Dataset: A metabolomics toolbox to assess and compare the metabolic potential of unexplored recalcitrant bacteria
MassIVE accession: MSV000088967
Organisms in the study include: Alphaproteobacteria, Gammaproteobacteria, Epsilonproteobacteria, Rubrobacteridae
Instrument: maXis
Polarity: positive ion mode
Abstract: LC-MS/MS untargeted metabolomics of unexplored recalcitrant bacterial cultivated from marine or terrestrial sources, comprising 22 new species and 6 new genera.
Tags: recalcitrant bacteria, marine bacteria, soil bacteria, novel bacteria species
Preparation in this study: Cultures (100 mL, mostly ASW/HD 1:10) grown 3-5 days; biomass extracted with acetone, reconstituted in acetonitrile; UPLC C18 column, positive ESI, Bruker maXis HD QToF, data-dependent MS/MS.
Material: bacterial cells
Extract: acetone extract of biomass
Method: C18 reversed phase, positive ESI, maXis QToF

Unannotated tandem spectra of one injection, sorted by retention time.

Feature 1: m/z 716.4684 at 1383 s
714.017/127 714.522/120 716.468/999

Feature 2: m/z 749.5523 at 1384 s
716.470/144 716.970/147 717.469/44 747.610/391 749.553/999

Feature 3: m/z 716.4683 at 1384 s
714.019/111 714.520/81 716.468/999

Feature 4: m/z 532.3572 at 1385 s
531.386/235 532.358/999 532.391/96

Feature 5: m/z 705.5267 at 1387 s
70.065/215 90.976/67 115.087/109 226.952/201 405.349/58 703.472/186 705.526/999

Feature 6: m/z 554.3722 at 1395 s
554.371/999

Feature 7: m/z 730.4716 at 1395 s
122.097/387 123.099/72 124.087/999 125.089/50 251.046/48 327.078/73 537.312/108 607.389/115 728.602/89

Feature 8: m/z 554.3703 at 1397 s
552.358/38 554.371/999

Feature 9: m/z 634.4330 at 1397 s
90.977/324 158.964/51 226.952/716 294.938/71 362.927/181 634.433/999

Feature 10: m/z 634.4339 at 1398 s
90.977/252 158.964/46 226.952/605 294.940/48 362.928/148 430.913/50 634.434/999

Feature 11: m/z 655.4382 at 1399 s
653.428/53 655.440/999

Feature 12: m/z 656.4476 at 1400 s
655.440/523 655.942/402 656.447/999

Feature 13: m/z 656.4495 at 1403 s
655.439/707 655.493/43 655.942/576 656.448/999

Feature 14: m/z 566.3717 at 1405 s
90.977/350 158.965/77 226.952/999 227.953/46 294.940/70 362.928/180 566.373/395

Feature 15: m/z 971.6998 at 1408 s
90.977/55 226.951/32 362.928/30 420.215/38 430.914/46 702.472/67 971.700/999

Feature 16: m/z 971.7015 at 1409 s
226.953/16 430.914/19 702.474/27 971.701/999

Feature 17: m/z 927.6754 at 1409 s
925.761/57 927.674/999

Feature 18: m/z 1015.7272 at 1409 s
90.976/21 420.215/24 469.924/21 1015.726/999

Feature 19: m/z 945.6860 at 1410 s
90.977/31 129.989/25 226.953/41 420.218/25 943.649/79 945.686/999

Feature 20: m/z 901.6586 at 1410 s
899.653/60 901.660/999

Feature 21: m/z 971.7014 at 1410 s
90.977/8 226.951/6 420.216/8 430.912/8 689.446/11 702.470/11 971.701/999

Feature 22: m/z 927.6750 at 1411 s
645.419/8 925.761/10 927.675/999

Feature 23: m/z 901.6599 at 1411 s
899.622/50 901.659/999

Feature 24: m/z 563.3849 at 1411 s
90.976/40 226.952/94 561.399/27 563.384/999

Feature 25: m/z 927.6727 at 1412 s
645.419/7 717.437/5 925.764/6 927.676/999

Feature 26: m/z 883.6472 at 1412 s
883.649/999

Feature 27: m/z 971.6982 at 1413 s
90.977/10 158.964/8 226.952/9 362.928/10 420.215/8 430.914/9 689.447/7 702.472/13 971.701/999

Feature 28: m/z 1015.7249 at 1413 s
420.217/25 1015.727/999

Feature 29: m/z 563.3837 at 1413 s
90.977/29 226.952/90 362.928/15 561.398/22 563.385/999

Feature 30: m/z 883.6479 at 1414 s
883.649/999

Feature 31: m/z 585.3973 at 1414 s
585.398/999

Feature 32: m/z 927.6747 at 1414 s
924.761/5 925.763/13 927.674/999

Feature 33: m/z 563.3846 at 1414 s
90.977/37 158.964/17 226.951/92 362.926/18 561.398/24 563.384/999

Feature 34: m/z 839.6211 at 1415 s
90.977/29 203.094/14 214.087/34 226.952/25 229.110/48 242.117/13 268.132/10 269.142/10 282.151/12 362.927/21 420.218/10 430.913/16 702.473/39 703.473/17 704.480/10 839.623/999

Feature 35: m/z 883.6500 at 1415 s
883.648/999

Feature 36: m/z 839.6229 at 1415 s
90.977/11 203.094/7 214.087/16 226.951/14 228.103/5 229.110/31 242.117/8 268.133/6 269.140/6 282.148/6 296.165/7 362.927/12 420.217/6 430.916/8 702.472/17 703.474/13 839.622/999

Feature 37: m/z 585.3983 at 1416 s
585.398/999

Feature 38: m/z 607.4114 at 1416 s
90.977/6 129.988/6 226.952/15 227.202/9 265.963/34 576.385/7 605.424/5 607.411/999

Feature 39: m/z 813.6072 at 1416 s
226.952/32 813.606/999

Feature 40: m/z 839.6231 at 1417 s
90.977/9 214.087/12 226.951/9 229.109/18 282.150/5 362.927/10 702.471/13 703.472/6 839.622/999

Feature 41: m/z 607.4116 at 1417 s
90.977/7 226.952/15 227.201/6 265.963/21 309.279/6 607.411/999

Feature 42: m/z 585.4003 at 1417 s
226.951/9 585.398/999

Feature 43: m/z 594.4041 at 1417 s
594.403/999

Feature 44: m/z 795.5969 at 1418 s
730.503/17 795.596/999

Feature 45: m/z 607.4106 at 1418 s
90.977/5 129.988/5 226.952/13 227.200/11 265.963/26 309.280/9 607.410/999

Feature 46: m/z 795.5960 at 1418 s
730.503/7 795.596/999

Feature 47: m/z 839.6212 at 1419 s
90.977/18 203.094/13 214.087/27 226.952/23 228.102/8 229.110/61 242.118/18 268.133/11 269.141/12 282.150/16 296.165/11 362.927/18 420.216/8 430.916/8 702.473/32 703.478/14 704.482/8 839.623/999

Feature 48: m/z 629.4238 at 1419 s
227.200/12 309.281/11 629.425/999

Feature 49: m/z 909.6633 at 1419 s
226.952/37 703.477/32 909.664/999

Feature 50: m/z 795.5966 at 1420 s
795.596/999

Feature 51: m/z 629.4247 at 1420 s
227.201/13 309.279/8 629.424/999

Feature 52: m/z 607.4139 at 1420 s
90.976/10 129.988/10 226.952/17 227.200/9 265.963/36 605.424/12 607.411/999

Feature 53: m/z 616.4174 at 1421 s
616.416/999 616.917/672

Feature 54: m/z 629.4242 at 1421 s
227.201/15 309.279/12 629.424/999

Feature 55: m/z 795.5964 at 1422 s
795.596/999

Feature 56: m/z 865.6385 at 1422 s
81.070/65 95.085/35 204.103/108 240.079/75 865.637/999

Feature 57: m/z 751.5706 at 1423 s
749.511/42 751.569/999

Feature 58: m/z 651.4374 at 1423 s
227.200/14 309.280/12 620.419/10 651.436/999

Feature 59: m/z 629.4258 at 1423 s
227.201/15 309.280/8 629.424/999

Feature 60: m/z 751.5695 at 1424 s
651.438/11 749.509/14 751.570/999
